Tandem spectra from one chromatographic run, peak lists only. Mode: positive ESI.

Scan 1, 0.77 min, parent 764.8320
<pre>
* 532.747  100
* 550.757  57
* 430.799  48
* 568.768  38
* 390.810  30
* 510.765  20
* 728.617  20
* 630.725  20
* 612.713  18
* 492.757  18
* 528.776  16
* 174.896  16
* 648.734  14
* 408.816  14
* 570.705  14
* 196.877  12
* 586.680  12
* 594.705  11
* 448.809  9
* 666.746  6
* 610.693  6
* 288.862  6
* 180.904  6
* 746.625  5
* 546.786  5
* 426.826  5
* 628.704  4
* 626.669  4
* 158.922  4
* 306.865  3
</pre>

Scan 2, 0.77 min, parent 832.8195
<pre>
* 174.896  100
* 768.614  32
* 786.625  22
* 196.879  11
* 158.923  11
* 728.620  10
* 176.894  8
* 712.652  7
* 212.852  6
* 180.904  5
* 360.442  4
* 225.977  4
* 164.119  3
</pre>

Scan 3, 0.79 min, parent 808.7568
<pre>
* 112.896  100
* 670.898  45
* 174.896  44
* 114.893  42
* 479.879  41
* 688.909  40
* 212.853  40
* 196.878  39
* 568.949  32
* 621.822  24
* 214.851  23
* 223.973  21
* 436.974  17
* 176.895  16
* 790.858  16
* 420.997  14
* 563.789  14
* 405.024  10
* 513.221  10
* 229.980  9
* 245.954  9
* 251.275  9
* 91.942  4
* 91.055  4
</pre>

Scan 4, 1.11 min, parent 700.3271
<pre>
* 484.228  100
* 285.127  93
* 356.165  90
* 217.124  41
* 373.193  39
* 257.131  28
* 174.091  24
* 456.233  16
* 339.139  15
* 327.175  12
* 467.201  12
* 328.167  11
* 239.120  10
* 267.115  10
* 466.218  10
* 120.068  9
* 338.155  9
* 396.162  9
* 311.143  8
* 285.088  8
* 84.046  7
* 345.188  7
* 356.111  6
* 310.156  6
* 484.141  5
* 129.069  5
* 101.073  5
* 209.097  4
* 217.098  4
* 200.108  4
* 439.206  4
* 285.070  3
* 484.105  3
* 438.222  3
* 146.096  3
</pre>

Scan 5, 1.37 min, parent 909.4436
<pre>
* 909.444  100
* 337.152  32
* 244.167  19
* 209.092  11
* 424.186  10
* 358.211  8
* 406.178  7
* 396.188  7
* 897.599  7
* 226.157  6
* 881.734  6
* 502.454  6
* 280.171  6
* 184.105  6
* 198.087  5
* 181.098  5
* 206.811  5
* 129.102  4
* 124.096  4
* 102.094  4
</pre>

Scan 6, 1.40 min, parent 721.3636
<pre>
* 110.073  100
* 284.178  22
* 266.167  20
* 547.275  18
* 157.100  15
* 575.272  13
* 593.281  12
* 156.080  11
* 529.260  8
* 557.251  8
* 129.104  7
* 420.195  6
* 351.176  6
* 197.094  6
* 468.264  5
* 703.358  5
* 167.082  5
* 304.144  4
* 392.202  4
* 188.953  4
* 122.073  4
* 276.235  4
* 412.330  4
</pre>

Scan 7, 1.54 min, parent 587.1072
<pre>
* 343.029  100
* 587.108  24
* 353.024  14
* 261.081  5
* 325.019  5
* 170.081  3
* 138.055  3
</pre>

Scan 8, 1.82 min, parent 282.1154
<pre>
* 123.080  100
* 124.084  68
* 122.072  26
* 282.113  14
* 81.045  14
* 110.072  8
* 82.049  5
* 166.082  5
* 165.079  5
* 84.081  3
</pre>

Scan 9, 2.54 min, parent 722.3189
<pre>
* 428.223  100
* 331.168  22
* 226.123  12
* 323.178  8
* 328.172  7
* 392.172  7
* 267.121  7
* 216.102  6
* 217.086  5
* 428.153  4
* 295.117  4
* 203.122  4
* 195.116  3
* 98.062  3
* 341.189  3
</pre>

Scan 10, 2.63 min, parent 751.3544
<pre>
* 229.155  100
* 491.215  20
* 263.069  18
* 182.045  16
* 171.076  5
* 246.043  4
* 183.149  4
</pre>

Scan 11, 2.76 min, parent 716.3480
<pre>
* 244.129  100
* 360.141  17
* 147.076  14
* 303.120  12
* 192.088  11
* 343.115  5
* 130.050  5
* 227.103  4
* 473.225  4
</pre>

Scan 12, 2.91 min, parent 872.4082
<pre>
* 578.285  100
* 229.155  80
* 350.138  70
* 376.191  59
* 332.128  18
* 514.286  18
* 312.193  13
* 358.180  12
* 560.275  10
* 268.130  10
* 185.092  8
* 120.048  8
* 245.096  6
* 267.134  6
* 148.042  6
* 288.102  5
* 181.097  5
* 259.075  5
* 306.112  4
* 249.092  4
* 203.102  4
* 350.089  3
* 155.082  3
* 314.119  3
</pre>

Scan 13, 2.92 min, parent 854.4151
<pre>
* 217.119  100
* 231.098  21
* 560.293  11
* 428.214  11
* 344.182  8
* 203.103  7
* 330.202  7
* 171.076  5
* 127.087  5
* 226.156  4
* 199.108  4
* 684.331  4
* 217.143  3
* 226.118  3
</pre>

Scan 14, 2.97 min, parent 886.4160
<pre>
* 670.340  100
* 324.156  41
* 227.103  21
* 653.314  20
* 437.240  17
* 886.414  13
* 409.246  12
* 551.283  9
* 522.219  9
* 195.113  9
* 296.161  8
* 635.303  8
* 340.187  8
* 573.288  8
* 199.108  6
* 296.124  6
* 569.293  4
* 552.267  4
* 767.355  4
* 454.231  4
* 534.256  4
* 540.230  3
* 652.329  3
* 126.055  3
* 216.098  3
</pre>

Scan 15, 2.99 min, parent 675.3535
<pre>
* 244.129  100
* 245.133  46
* 505.248  21
* 147.076  15
* 233.129  10
* 504.245  8
* 234.132  7
* 261.124  5
* 130.050  4
* 227.103  4
* 262.127  3
</pre>

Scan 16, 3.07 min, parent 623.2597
<pre>
* 229.155  100
* 341.080  21
* 182.045  16
* 249.087  11
* 251.103  7
* 267.098  6
* 183.149  6
* 96.044  6
* 277.082  5
* 233.092  5
* 263.070  5
* 523.237  4
* 287.070  3
* 246.043  3
</pre>

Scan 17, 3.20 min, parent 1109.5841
<pre>
* 585.324  100
* 226.118  27
* 245.113  27
* 486.255  21
* 197.128  10
* 325.187  9
* 438.272  8
* 339.203  8
* 169.133  7
* 604.296  6
* 171.076  5
* 371.193  5
* 127.086  5
* 148.060  4
* 244.129  4
* 410.276  4
* 155.081  3
* 307.177  3
* 198.124  3
</pre>

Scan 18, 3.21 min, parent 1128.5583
<pre>
* 604.297  100
* 489.233  30
* 326.170  15
* 261.123  13
* 227.102  13
* 233.128  11
* 360.191  10
* 169.133  8
* 136.075  6
* 197.128  6
* 441.234  5
* 461.240  5
* 342.181  4
* 116.070  3
* 229.118  3
</pre>

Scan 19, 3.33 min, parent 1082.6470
<pre>
* 528.302  100
* 312.192  92
* 482.297  78
* 698.407  76
* 217.119  54
* 318.166  40
* 183.149  39
* 211.144  32
* 294.182  22
* 383.230  21
* 268.166  14
* 464.286  9
* 215.139  9
* 510.292  8
* 365.219  7
* 454.303  7
* 381.251  7
* 199.108  7
* 171.113  6
* 300.156  6
* 143.118  4
* 680.396  3
</pre>

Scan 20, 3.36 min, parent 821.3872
<pre>
* 527.281  100
* 226.119  16
* 428.214  14
* 821.387  12
* 430.230  12
* 323.171  11
* 328.165  8
* 267.116  6
* 410.204  5
* 392.166  5
* 171.076  4
* 127.086  4
* 315.166  4
* 509.270  4
* 295.111  3
* 313.151  3
* 331.161  3
* 120.081  3
* 212.140  3
</pre>

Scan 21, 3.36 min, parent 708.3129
<pre>
* 229.161  100
* 444.156  24
* 462.167  22
* 376.201  19
* 297.116  18
* 279.105  17
* 186.081  16
* 127.090  12
* 342.120  11
* 217.066  11
* 364.106  10
* 261.094  10
* 426.145  10
* 229.132  9
* 86.062  9
* 315.127  8
* 120.083  8
* 408.134  8
* 214.077  7
* 86.098  7
* 155.085  7
* 171.081  6
* 244.136  6
* 195.081  6
* 358.189  5
* 312.200  5
* 235.077  5
* 204.092  5
* 380.155  5
* 382.117  5
* 244.172  5
* 249.096  5
* 626.320  5
* 316.139  4
* 259.081  4
* 168.070  4
</pre>

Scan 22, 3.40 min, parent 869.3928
<pre>
* 324.156  100
* 671.338  64
* 522.220  51
* 325.159  41
* 523.223  39
* 227.103  39
* 296.162  32
* 296.125  31
* 195.113  29
* 437.241  23
* 570.273  21
* 636.307  20
* 552.280  19
* 278.115  18
* 438.243  17
* 635.304  16
* 409.246  15
* 670.341  14
* 393.178  12
* 297.165  12
* 340.187  10
* 410.249  9
* 199.108  9
* 297.127  9
* 851.395  9
* 608.314  9
* 228.106  9
* 217.082  8
* 216.099  8
* 653.324  8
* 551.282  7
* 312.193  7
* 607.310  7
* 348.178  6
* 494.226  6
* 196.116  6
</pre>

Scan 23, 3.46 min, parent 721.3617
<pre>
* 428.223  100
* 266.107  49
* 183.153  42
* 127.089  33
* 86.061  29
* 331.168  25
* 268.135  24
* 171.079  23
* 86.098  22
* 244.134  21
* 226.123  20
* 286.182  20
* 155.084  20
* 553.307  19
* 238.123  16
* 143.084  15
* 456.255  13
* 84.082  12
* 189.090  12
* 210.128  12
* 408.196  12
* 721.372  11
* 120.082  11
* 98.062  11
* 353.225  10
* 363.162  10
* 129.104  10
* 84.046  10
* 633.309  10
* 351.173  9
* 115.088  9
* 505.252  9
* 380.200  8
* 450.281  8
* 323.178  8
* 211.148  8
</pre>

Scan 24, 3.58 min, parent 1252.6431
<pre>
* 643.331  100
* 856.441  71
* 284.125  61
* 397.210  42
* 496.277  21
* 369.214  19
* 610.321  14
* 709.389  11
* 155.081  10
* 468.283  7
* 186.124  6
* 256.129  5
* 127.086  4
* 300.156  4
* 497.237  3
</pre>

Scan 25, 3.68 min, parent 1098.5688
<pre>
* 671.349  100
* 670.348  66
* 866.479  32
* 324.159  30
* 758.384  24
* 227.105  18
* 325.161  17
* 171.078  14
* 437.244  14
* 185.166  13
* 127.088  11
* 757.382  10
* 155.083  10
* 244.132  10
* 143.083  9
* 980.520  9
* 438.247  9
* 753.395  8
* 340.192  8
* 157.099  8
* 409.248  8
* 169.135  8
* 573.287  8
* 195.114  7
* 1081.566  7
* 552.282  7
* 185.094  7
* 653.330  7
* 199.110  6
* 226.121  6
* 268.133  6
* 551.291  6
* 228.107  6
* 197.130  6
* 525.279  5
* 410.250  5
</pre>

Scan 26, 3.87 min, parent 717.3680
<pre>
* 344.191  100
* 227.109  40
* 86.098  31
* 302.143  27
* 199.113  23
* 303.146  15
* 320.169  14
* 229.124  14
* 227.144  12
* 209.133  12
* 284.169  11
* 245.120  11
* 86.062  10
* 128.110  10
* 197.133  10
* 547.275  9
* 211.149  9
* 171.080  9
* 127.090  9
* 169.138  9
* 473.290  9
* 326.180  8
* 183.154  8
* 120.083  7
* 344.139  7
* 173.133  6
* 189.092  6
* 217.139  6
* 84.046  6
* 155.122  6
* 84.082  6
* 374.216  6
* 143.085  6
* 115.089  5
* 546.272  5
* 155.085  5
</pre>

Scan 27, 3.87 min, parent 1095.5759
<pre>
* 314.171  100
* 229.155  39
* 217.119  27
* 635.340  21
* 617.329  18
* 427.256  15
* 296.161  9
* 419.230  9
* 391.235  6
* 183.149  4
* 1095.564  3
* 211.144  3
</pre>

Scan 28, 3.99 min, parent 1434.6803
<pre>
* 245.113  100
* 489.234  47
* 659.340  41
* 217.133  19
* 415.235  8
* 387.239  5
* 268.165  5
* 230.113  4
* 392.182  4
</pre>

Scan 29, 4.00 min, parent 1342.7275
<pre>
* 230.114  100
* 245.114  67
* 243.135  49
* 684.395  35
* 356.219  33
* 455.289  27
* 659.342  26
* 489.236  25
* 215.140  15
* 217.134  11
* 171.077  7
* 415.238  6
* 213.088  6
* 427.294  5
* 329.182  5
* 185.165  4
* 683.329  3
* 314.174  3
* 342.204  3
* 708.431  3
</pre>

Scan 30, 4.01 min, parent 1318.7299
<pre>
* 245.114  100
* 230.115  55
* 489.237  31
* 243.135  25
* 659.342  24
* 684.396  22
* 660.346  22
* 217.134  21
* 490.240  19
* 246.117  17
* 356.220  16
* 455.290  14
* 415.237  7
* 268.167  6
* 215.140  5
* 171.077  5
* 213.088  5
* 218.137  5
* 387.243  4
* 416.241  4
* 329.184  3
* 127.087  3
* 427.293  3
* 120.081  3
* 392.186  3
</pre>

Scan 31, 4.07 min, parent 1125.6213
<pre>
* 314.171  100
* 229.155  69
* 217.119  25
* 635.336  21
* 617.326  17
* 427.255  14
* 491.250  12
* 296.161  8
* 419.229  8
* 391.234  5
* 183.149  4
* 344.181  3
* 235.144  3
* 199.108  3
</pre>

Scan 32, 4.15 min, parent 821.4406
<pre>
* 527.282  100
* 278.150  28
* 500.271  25
* 599.318  18
* 698.386  13
* 226.119  13
* 430.230  12
* 323.171  11
* 391.235  10
* 296.161  9
* 328.166  7
* 267.116  6
* 392.165  6
* 268.166  6
* 419.229  6
* 410.204  5
* 377.219  5
* 482.260  4
* 428.215  4
* 295.112  4
* 617.327  4
* 315.167  4
* 195.113  4
* 313.151  3
* 181.097  3
* 395.229  3
* 126.055  3
</pre>

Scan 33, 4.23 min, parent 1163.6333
<pre>
* 440.253  100
* 229.155  88
* 212.103  55
* 668.365  27
* 171.077  10
* 127.086  8
* 167.081  7
* 184.109  7
* 155.081  7
* 226.119  6
* 201.124  5
* 195.075  5
* 183.149  5
* 143.082  5
* 651.335  4
* 309.148  4
* 343.202  4
* 268.131  4
* 1147.565  4
* 326.175  4
* 351.208  3
* 423.224  3
* 244.130  3
* 264.133  3
* 115.086  3
</pre>

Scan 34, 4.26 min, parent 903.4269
<pre>
* 903.439  100
* 839.437  98
* 710.393  64
* 171.078  15
* 611.323  14
* 756.400  13
* 795.435  12
* 666.365  10
* 127.088  10
* 143.083  7
* 155.083  7
* 885.426  7
* 657.329  7
* 244.133  7
* 189.089  6
* 518.263  6
* 120.082  6
* 226.122  5
* 567.299  5
* 751.425  4
* 129.103  4
* 413.221  4
* 738.385  4
* 639.321  4
* 555.294  4
* 317.149  4
* 263.142  3
* 431.203  3
* 115.087  3
* 183.151  3
* 595.314  3
* 414.204  3
* 755.412  3
</pre>

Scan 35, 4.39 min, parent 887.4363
<pre>
* 229.155  100
* 440.251  93
* 212.103  60
* 184.108  10
* 167.082  8
* 755.390  7
* 195.077  6
* 527.245  6
* 281.078  6
* 309.148  6
* 343.198  5
* 394.161  4
* 245.077  4
* 423.226  4
* 264.134  3
* 553.333  3
</pre>

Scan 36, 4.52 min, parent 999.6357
<pre>
* 439.292  100
* 229.155  34
* 211.144  33
* 183.149  28
* 324.228  25
* 326.208  8
* 116.071  6
</pre>

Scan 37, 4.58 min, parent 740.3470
<pre>
* 229.159  100
* 212.107  50
* 230.162  47
* 441.263  26
* 213.110  18
* 440.260  16
* 183.153  13
* 86.098  12
* 167.085  12
* 337.230  10
* 365.226  10
* 195.080  7
* 309.152  7
* 184.112  7
* 155.084  6
* 229.131  5
* 310.155  5
* 424.235  5
* 313.161  4
* 202.111  4
* 341.156  3
* 398.166  3
* 229.120  3
* 211.148  3
* 168.088  3
* 326.213  3
* 112.077  3
</pre>

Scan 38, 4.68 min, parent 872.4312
<pre>
* 872.437  100
* 789.362  37
* 700.350  26
* 772.336  21
* 855.410  21
* 675.319  16
* 783.425  16
* 615.334  8
* 532.258  8
* 758.393  7
* 674.337  4
* 757.411  3
* 230.116  3
* 745.376  2
* 96.933  2
* 578.267  2
* 183.151  1
* 560.257  1
* 462.238  1
* 843.412  1
</pre>

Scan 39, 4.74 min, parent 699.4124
<pre>
* 226.125  100
* 84.046  48
* 101.073  45
* 244.137  43
* 227.128  39
* 197.133  33
* 339.212  32
* 439.287  31
* 568.332  30
* 340.215  29
* 600.360  28
* 325.196  25
* 169.138  24
* 469.260  24
* 115.089  23
* 326.204  21
* 86.098  19
* 198.134  18
* 438.283  16
* 243.140  16
* 411.291  15
* 214.161  12
* 229.161  12
* 468.258  12
* 307.184  11
* 308.188  11
* 147.080  10
* 226.097  10
* 170.141  10
* 102.057  9
* 84.040  8
* 242.155  8
* 567.331  8
* 101.065  7
* 85.049  7
* 199.132  6
</pre>

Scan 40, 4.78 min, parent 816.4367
<pre>
* 230.114  100
* 285.145  48
* 398.230  33
* 243.135  24
* 497.297  17
* 257.150  15
* 356.219  13
* 452.240  13
* 311.161  11
* 321.145  11
* 434.229  11
* 339.155  11
* 587.330  11
* 329.182  11
* 533.297  9
* 215.139  8
* 128.107  8
* 293.151  8
* 213.087  7
* 455.287  7
* 551.308  7
* 378.142  6
* 488.261  6
* 491.225  4
* 470.251  4
* 133.061  4
* 424.245  3
* 357.166  3
* 427.292  3
* 182.118  3
</pre>

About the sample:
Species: Escherichia coli
MS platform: Orbitrap ID-X
Method: Orbitrap ID-X LC-MS/MS
Extract: XAD resin
Medium: M20
Project: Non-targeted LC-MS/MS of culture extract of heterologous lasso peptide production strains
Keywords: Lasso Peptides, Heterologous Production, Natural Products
